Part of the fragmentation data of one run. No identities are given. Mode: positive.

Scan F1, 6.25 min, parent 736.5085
391.030   44, 409.062   40, 410.128   39, 427.108   87, 428.079   100, 590.256   57, 704.148   31, 717.024   33, 717.321   48, 718.135   42

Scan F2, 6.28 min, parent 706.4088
398.104   18, 412.070   33, 412.969   37, 415.048   18, 560.257   100, 561.263   18, 628.178   18, 643.246   18, 688.302   41, 689.143   35

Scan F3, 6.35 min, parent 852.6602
398.157   25, 557.148   9, 573.032   13, 706.389   100, 707.371   80, 708.381   14, 816.203   10, 833.446   12, 834.355   29, 835.299   16

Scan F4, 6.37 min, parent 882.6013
407.917   20, 408.931   18, 410.119   33, 411.047   20, 428.090   100, 429.148   35, 736.359   83, 737.455   32, 863.342   18, 865.218   16

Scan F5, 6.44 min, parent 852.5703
380.178   6, 398.181   22, 399.212   8, 706.400   100, 707.390   61, 708.426   13, 789.388   6, 833.299   9, 834.204   6, 850.488   14

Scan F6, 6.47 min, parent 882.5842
410.041   38, 427.095   33, 428.112   100, 735.381   37, 736.334   81, 737.381   53, 863.286   33, 863.560   35, 864.419   39, 865.261   41

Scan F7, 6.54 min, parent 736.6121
284.086   7, 380.160   9, 382.162   8, 392.146   15, 410.131   68, 411.090   17, 428.099   100, 429.082   24, 590.256   80, 591.268   28

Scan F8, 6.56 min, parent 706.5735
380.183   23, 398.089   25, 398.284   28, 412.166   42, 560.238   100, 561.279   83, 603.063   23, 687.107   65, 688.247   35, 690.264   23

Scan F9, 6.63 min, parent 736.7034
392.044   13, 410.088   78, 411.095   21, 428.119   100, 429.075   42, 590.226   59, 591.235   17, 718.309   33, 719.173   13, 720.321   15

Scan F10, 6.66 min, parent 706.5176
398.118   24, 413.028   11, 560.292   100, 561.270   33, 646.134   13, 646.578   11, 687.406   12, 688.181   16, 689.231   15, 690.345   12

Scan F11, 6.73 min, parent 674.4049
394.108   77, 395.038   38, 446.867   36, 461.962   47, 479.977   44, 488.117   36, 580.282   56, 656.203   86, 657.013   45, 657.351   100

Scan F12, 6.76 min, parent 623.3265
330.991   29, 441.084   30, 466.917   30, 522.084   37, 558.900   31, 569.959   44, 588.022   29, 604.302   100, 605.140   69, 606.191   40

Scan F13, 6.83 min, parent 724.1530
414.068   62, 415.130   67, 415.961   40, 469.741   48, 577.269   37, 687.059   37, 692.294   38, 704.608   36, 706.253   68, 707.282   100

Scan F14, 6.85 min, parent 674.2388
394.154   100, 394.996   38, 585.169   37, 613.828   41, 654.268   39, 655.336   57, 655.990   33, 656.226   35, 657.244   74, 658.396   35

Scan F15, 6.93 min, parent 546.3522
236.008   57, 372.164   46, 436.963   24, 494.178   24, 510.202   28, 512.249   67, 527.091   70, 528.143   25, 529.102   100, 533.724   23

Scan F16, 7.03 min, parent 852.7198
398.112   28, 706.445   100, 707.379   43, 708.481   23, 800.212   9, 816.292   9, 817.240   10, 833.174   18, 833.379   16, 834.353   19

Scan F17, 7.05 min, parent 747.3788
404.015   41, 457.128   22, 517.068   49, 558.261   14, 616.248   100, 617.260   23, 727.383   18, 728.367   9, 729.102   8, 729.370   27

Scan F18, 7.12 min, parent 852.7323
398.120   28, 437.016   27, 438.001   9, 706.385   100, 707.400   74, 708.465   16, 833.395   10, 834.034   10, 834.465   15, 835.267   18

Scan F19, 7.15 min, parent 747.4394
334.158   35, 436.921   25, 437.875   38, 700.118   33, 712.225   63, 728.063   28, 728.289   52, 728.522   26, 729.236   100, 730.184   30

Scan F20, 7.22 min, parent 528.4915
235.982   10, 372.053   21, 474.121   6, 492.183   52, 493.164   11, 494.191   13, 495.172   9, 510.235   100, 511.160   30, 512.197   9

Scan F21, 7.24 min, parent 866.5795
412.160   100, 413.175   16, 540.020   21, 720.346   41, 721.319   17, 722.336   21, 821.425   22, 847.384   47, 848.317   36, 849.391   46

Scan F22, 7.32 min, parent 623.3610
202.887   65, 285.054   23, 288.963   21, 399.044   24, 443.041   100, 568.203   33, 591.171   32, 605.335   31, 606.275   47, 607.315   23

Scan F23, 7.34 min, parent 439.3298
266.977   54, 268.036   19, 284.059   50, 284.933   39, 293.033   25, 376.040   25, 403.033   58, 419.807   19, 421.085   100, 422.113   49

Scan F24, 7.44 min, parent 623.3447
401.866   51, 499.147   51, 508.007   40, 560.991   41, 591.116   63, 604.222   100, 604.539   43, 605.201   75, 606.225   76, 607.359   41

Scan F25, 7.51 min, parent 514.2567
478.178   6, 494.194   21, 495.178   10, 496.191   100, 497.196   30

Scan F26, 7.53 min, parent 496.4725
236.003   13, 282.944   6, 316.897   5, 341.048   5, 414.014   5, 437.990   4, 441.116   5, 477.038   15, 478.169   100, 479.198   47

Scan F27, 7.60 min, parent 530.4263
236.006   7, 412.074   49, 413.074   11, 476.213   6, 494.228   40, 495.203   16, 496.212   29, 497.209   7, 512.195   100, 513.177   25

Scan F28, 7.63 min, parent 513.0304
412.094   5, 476.146   4, 477.203   4, 478.117   5, 494.193   32, 495.201   13, 496.194   100

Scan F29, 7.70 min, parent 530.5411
236.028   6, 372.073   19, 373.036   8, 412.081   10, 494.188   30, 495.167   16, 496.237   21, 497.254   7, 512.205   100, 513.200   29

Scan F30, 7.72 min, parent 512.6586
236.019   23, 357.999   5, 412.047   14, 435.056   8, 453.126   9, 476.161   9, 477.169   6, 494.161   100, 495.181   35, 496.242   22

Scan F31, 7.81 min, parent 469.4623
203.003   48, 204.024   88, 291.021   40, 304.209   32, 371.167   94, 372.063   33, 415.084   35, 450.054   41, 451.190   100, 451.979   60

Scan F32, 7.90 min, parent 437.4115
172.996   79, 197.961   41, 199.010   19, 213.000   18, 283.040   58, 284.093   17, 302.907   47, 341.049   100, 419.006   18, 421.127   16

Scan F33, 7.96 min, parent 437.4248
173.029   88, 198.000   32, 283.084   75, 302.975   100, 341.072   32, 344.978   30, 416.991   39, 419.096   65, 419.962   31, 421.161   34

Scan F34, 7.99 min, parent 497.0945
413.931   33, 414.982   100, 415.905   76, 436.004   29, 462.212   23, 477.151   42, 478.019   39, 478.168   29, 479.044   100, 480.158   62

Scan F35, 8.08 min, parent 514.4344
236.029   18, 478.192   20, 479.201   8, 495.165   8, 496.193   100, 497.198   29

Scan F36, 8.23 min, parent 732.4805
318.153   100, 362.837   11, 436.949   89, 437.919   20, 535.223   10, 697.229   21, 713.289   45, 714.295   50, 715.359   35, 716.388   17

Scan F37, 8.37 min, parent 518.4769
183.965   82, 184.977   4, 458.158   6, 499.106   8, 500.126   100, 501.134   30, 502.199   6

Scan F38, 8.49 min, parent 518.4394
184.012   34, 236.039   4, 434.959   7, 480.240   4, 498.202   18, 499.091   10, 500.154   100, 501.168   40, 502.183   5

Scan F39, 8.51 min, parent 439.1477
192.907   37, 225.032   29, 265.036   58, 266.009   43, 266.957   68, 282.998   37, 302.987   100, 403.053   73, 419.142   76, 421.109   89

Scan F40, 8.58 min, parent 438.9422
157.928   14, 266.888   18, 268.053   15, 302.948   100, 393.037   29, 402.950   15, 418.772   20, 419.050   20, 419.710   14, 421.103   47

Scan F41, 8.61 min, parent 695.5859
452.385   29, 453.215   35, 536.333   34, 661.216   28, 663.419   82, 664.384   71, 676.382   52, 677.297   100, 678.231   65, 679.317   58

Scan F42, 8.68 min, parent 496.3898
236.032   11, 478.216   100, 479.127   36

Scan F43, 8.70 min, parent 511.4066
172.980   86, 209.037   68, 235.943   85, 249.053   65, 267.029   100, 335.086   75, 492.031   78, 493.093   91, 494.035   98, 495.091   68

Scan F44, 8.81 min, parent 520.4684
183.948   100, 502.224   74, 503.171   28

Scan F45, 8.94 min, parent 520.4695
183.974   38, 502.191   100, 503.151   32

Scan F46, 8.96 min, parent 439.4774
246.904   22, 267.064   89, 276.997   29, 283.009   53, 284.020   78, 285.037   99, 383.042   31, 402.998   32, 421.072   100, 422.018   32

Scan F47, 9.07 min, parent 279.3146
107.043   17, 121.055   36, 131.039   24, 134.988   18, 149.040   41, 163.059   17, 176.959   34, 191.063   30, 207.991   100, 208.924   16

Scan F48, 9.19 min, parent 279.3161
107.072   59, 121.080   27, 135.017   67, 173.054   33, 177.005   42, 178.053   40, 191.024   47, 208.032   100, 209.007   50, 219.929   36

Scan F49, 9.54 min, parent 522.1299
183.970   100, 184.974   8, 242.926   36, 433.110   21, 434.089   6, 502.131   12, 503.103   6, 504.200   77, 505.188   32

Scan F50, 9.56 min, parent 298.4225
126.991   75, 134.865   24, 242.240   18, 262.928   22, 268.111   71, 278.055   42, 279.078   84, 280.179   100, 281.085   30

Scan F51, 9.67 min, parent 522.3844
183.967   23, 242.925   12, 504.201   100, 505.158   29

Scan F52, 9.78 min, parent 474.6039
236.062   10, 302.962   4, 413.144   12, 441.101   5, 455.236   7, 456.152   100, 457.163   32, 458.079   4

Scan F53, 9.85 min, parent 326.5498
184.133   5, 186.167   100, 187.134   21, 197.116   5, 236.959   5, 280.085   4

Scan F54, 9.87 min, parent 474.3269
206.973   9, 348.992   9, 413.052   41, 414.059   11, 428.177   9, 437.018   11, 454.168   21, 455.129   24, 456.192   100, 457.088   43

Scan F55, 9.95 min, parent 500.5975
236.044   10, 482.258   100, 483.188   37, 484.242   5

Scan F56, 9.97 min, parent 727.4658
270.985   17, 286.973   23, 375.053   22, 434.978   21, 463.042   53, 464.043   17, 479.055   28, 601.166   48, 641.214   100, 642.293   43

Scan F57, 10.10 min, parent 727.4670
375.038   28, 463.079   45, 507.161   23, 601.139   27, 641.307   100, 642.278   30, 643.272   22, 708.414   43, 709.325   36, 710.401   25

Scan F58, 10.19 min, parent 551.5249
270.941   23, 331.066   26, 425.048   80, 426.006   37, 426.993   100, 465.072   73, 470.999   36, 491.100   22, 515.121   41, 534.131   24

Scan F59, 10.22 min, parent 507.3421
227.006   19, 237.199   19, 254.108   100, 280.005   20, 349.042   50, 380.928   80, 421.026   36, 487.220   26, 488.200   18, 491.052   34

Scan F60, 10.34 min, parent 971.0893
829.641   14, 830.634   10, 843.646   11, 844.627   8, 871.611   8, 942.757   100, 943.664   71, 944.660   25, 952.691   9, 953.620   7

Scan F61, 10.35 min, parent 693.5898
411.077   36, 479.132   34, 550.357   47, 610.879   36, 674.258   66, 674.436   44, 675.233   100, 675.476   97, 676.327   100, 677.419   37

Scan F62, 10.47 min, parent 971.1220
758.449   7, 829.591   18, 830.622   9, 843.636   8, 857.640   8, 871.576   8, 942.736   100, 943.662   72, 944.681   19, 952.703   8

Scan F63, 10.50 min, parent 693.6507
412.132   67, 415.104   45, 551.377   50, 656.345   51, 657.281   46, 674.316   90, 675.272   90, 675.449   46, 676.305   100, 677.401   47

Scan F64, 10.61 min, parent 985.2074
772.433   6, 843.612   18, 844.576   12, 857.647   6, 885.620   7, 886.609   6, 956.761   100, 957.679   74, 958.672   26, 967.693   7

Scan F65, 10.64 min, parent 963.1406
510.182   6, 623.372   12, 637.431   6, 736.508   11, 750.511   33, 751.501   11, 752.577   4, 849.599   100, 850.518   49, 851.568   9

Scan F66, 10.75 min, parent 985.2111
843.642   23, 844.642   13, 857.657   7, 858.639   6, 885.677   6, 956.759   100, 957.698   67, 958.707   23, 966.713   8, 967.709   8

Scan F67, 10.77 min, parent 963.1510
609.378   6, 623.343   10, 637.377   10, 736.464   14, 737.464   8, 750.500   25, 751.504   11, 849.624   100, 850.545   48, 851.524   11

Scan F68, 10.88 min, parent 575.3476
265.022   17, 393.084   44, 394.011   9, 411.108   100, 412.130   29, 413.155   9, 555.194   6, 556.218   4, 557.246   4

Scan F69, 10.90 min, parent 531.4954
174.902   10, 248.241   11, 349.004   100, 349.943   10, 432.897   11, 448.841   9, 456.022   9, 512.190   25, 513.220   22, 514.168   43

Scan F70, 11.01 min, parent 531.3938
238.926   4, 411.114   100, 412.119   28, 451.166   30, 452.121   5

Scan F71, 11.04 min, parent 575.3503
264.995   8, 393.064   4, 411.187   15, 455.194   100, 456.131   31, 457.152   5, 495.182   19, 555.255   13, 557.334   6, 558.038   5

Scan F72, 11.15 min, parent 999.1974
480.314   10, 498.226   18, 744.597   8, 857.605   22, 858.621   10, 970.732   100, 971.723   62, 972.705   23, 980.642   8, 981.640   8

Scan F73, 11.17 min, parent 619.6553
499.221   100, 500.255   29, 539.227   11

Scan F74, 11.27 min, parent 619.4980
499.178   100, 500.224   37, 535.469   4, 539.192   12, 540.193   5, 600.313   14, 601.233   12, 602.348   7, 603.265   5

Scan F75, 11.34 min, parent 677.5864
393.124   8, 396.108   6, 398.195   6, 481.105   100, 482.110   31, 596.139   8, 658.365   8, 659.372   11, 660.331   16, 661.309   8

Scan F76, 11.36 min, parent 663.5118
495.097   8, 523.363   20, 543.289   100, 544.317   20, 551.152   8, 581.182   13, 607.281   15, 644.226   9, 645.278   15, 646.347   12

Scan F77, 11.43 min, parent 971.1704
772.508   6, 773.548   6, 829.583   9, 843.549   6, 857.588   6, 885.671   8, 942.737   100, 943.658   72, 944.652   21, 952.686   6

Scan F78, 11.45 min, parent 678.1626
328.982   76, 462.397   42, 462.888   63, 481.067   85, 579.151   58, 597.141   100, 606.283   32, 630.420   44, 658.277   41, 658.511   42

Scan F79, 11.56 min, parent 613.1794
396.993   7, 410.860   6, 415.077   6, 461.057   5, 499.022   5, 531.076   100, 532.117   74, 533.058   9, 593.380   6, 597.224   26

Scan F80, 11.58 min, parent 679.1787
461.009   12, 462.028   5, 597.202   45, 598.200   23, 599.194   6, 677.456   100

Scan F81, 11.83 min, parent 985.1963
786.631   5, 843.590   10, 844.640   6, 870.616   7, 871.610   8, 899.662   6, 956.776   100, 957.695   71, 958.695   21, 966.712   5

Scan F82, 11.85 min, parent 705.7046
313.142   100, 314.129   20, 449.077   16, 563.571   12, 587.338   29, 669.415   15, 674.332   12, 686.395   28, 687.311   38, 688.440   22

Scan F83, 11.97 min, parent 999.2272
800.548   7, 857.636   11, 858.616   9, 884.621   7, 885.610   10, 913.681   6, 970.775   100, 971.721   79, 972.664   25, 980.727   6

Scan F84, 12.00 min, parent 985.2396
843.611   6, 844.645   8, 870.633   7, 871.570   6, 885.643   8, 899.681   8, 956.737   100, 957.696   63, 958.686   16, 982.829   32

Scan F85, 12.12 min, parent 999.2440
800.594   5, 857.671   13, 858.673   9, 884.670   7, 885.692   9, 913.673   8, 970.784   100, 971.687   73, 972.706   23, 980.641   5

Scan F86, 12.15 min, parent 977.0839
354.139   9, 623.383   13, 637.364   30, 750.484   26, 751.531   10, 863.640   100, 864.567   54, 948.685   12, 949.726   11, 971.693   12

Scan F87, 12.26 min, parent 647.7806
465.069   16, 521.074   100, 522.091   24, 523.171   62, 564.091   15, 565.077   23, 627.332   40, 628.358   26, 629.318   23, 645.385   28

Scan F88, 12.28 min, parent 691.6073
409.077   14, 517.270   14, 549.410   100, 550.425   55, 559.316   15, 563.180   15, 631.444   14, 672.347   24, 673.314   23, 689.448   25

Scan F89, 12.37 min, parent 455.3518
198.054   100, 206.960   57, 259.022   99, 310.054   53, 386.928   55, 410.250   72, 413.147   60, 432.072   54, 434.983   63, 436.155   100

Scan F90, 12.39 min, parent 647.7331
391.087   76, 392.951   46, 523.162   100, 565.121   56, 567.096   67, 613.217   37, 628.411   41, 629.336   89, 630.338   58, 631.422   53

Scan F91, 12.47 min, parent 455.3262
172.953   78, 238.949   49, 296.147   45, 313.225   100, 316.926   50, 411.062   92, 422.984   65, 424.203   59, 436.071   81, 437.056   68

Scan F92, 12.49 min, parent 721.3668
397.099   52, 398.078   6, 463.149   5, 465.197   13, 701.493   6, 702.448   4, 719.498   100

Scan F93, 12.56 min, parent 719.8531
397.112   100, 405.053   27, 437.107   23, 463.091   29, 465.182   57, 545.323   44, 577.490   62, 636.984   21, 699.469   22, 701.419   48

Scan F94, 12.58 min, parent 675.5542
393.161   100, 394.160   59, 501.276   33, 531.203   33, 545.369   62, 585.370   39, 655.330   34, 656.268   76, 657.500   76, 659.417   41

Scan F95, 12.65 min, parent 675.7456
393.138   100, 419.093   34, 447.252   25, 448.015   25, 529.341   33, 545.369   36, 656.534   39, 657.439   57, 658.430   38, 659.419   42

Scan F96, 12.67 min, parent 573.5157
280.146   25, 283.091   44, 284.151   44, 285.078   26, 293.148   28, 445.128   27, 491.161   35, 554.227   36, 555.167   100, 555.369   32

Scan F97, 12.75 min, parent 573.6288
293.119   50, 377.069   44, 445.043   68, 462.202   37, 491.117   100, 493.110   58, 513.164   63, 554.143   47, 555.281   79, 556.199   59

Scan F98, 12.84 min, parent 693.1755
550.438   69, 580.203   73, 611.175   34, 612.213   58, 647.401   37, 673.421   59, 674.456   48, 675.503   48, 676.352   48, 691.453   100

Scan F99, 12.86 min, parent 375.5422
156.990   12, 223.015   30, 235.054   13, 249.021   100, 250.006   41, 251.020   73, 252.006   18, 277.070   15, 291.098   15, 305.099   11

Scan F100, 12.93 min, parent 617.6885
312.052   97, 388.940   59, 446.912   56, 449.232   83, 499.309   100, 574.335   62, 581.363   73, 598.269   91, 599.531   63, 601.271   86

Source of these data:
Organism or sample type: Fungi
Mass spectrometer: amaZon X
Preparation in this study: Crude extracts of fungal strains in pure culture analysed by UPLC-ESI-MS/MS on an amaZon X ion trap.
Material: crude extract of pure fungal culture
Method: UPLC-ESI-MS/MS, amaZon X
Setting: root endosphere isolate
Study: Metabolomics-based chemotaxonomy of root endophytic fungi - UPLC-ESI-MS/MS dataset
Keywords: Endophytes, Fungi
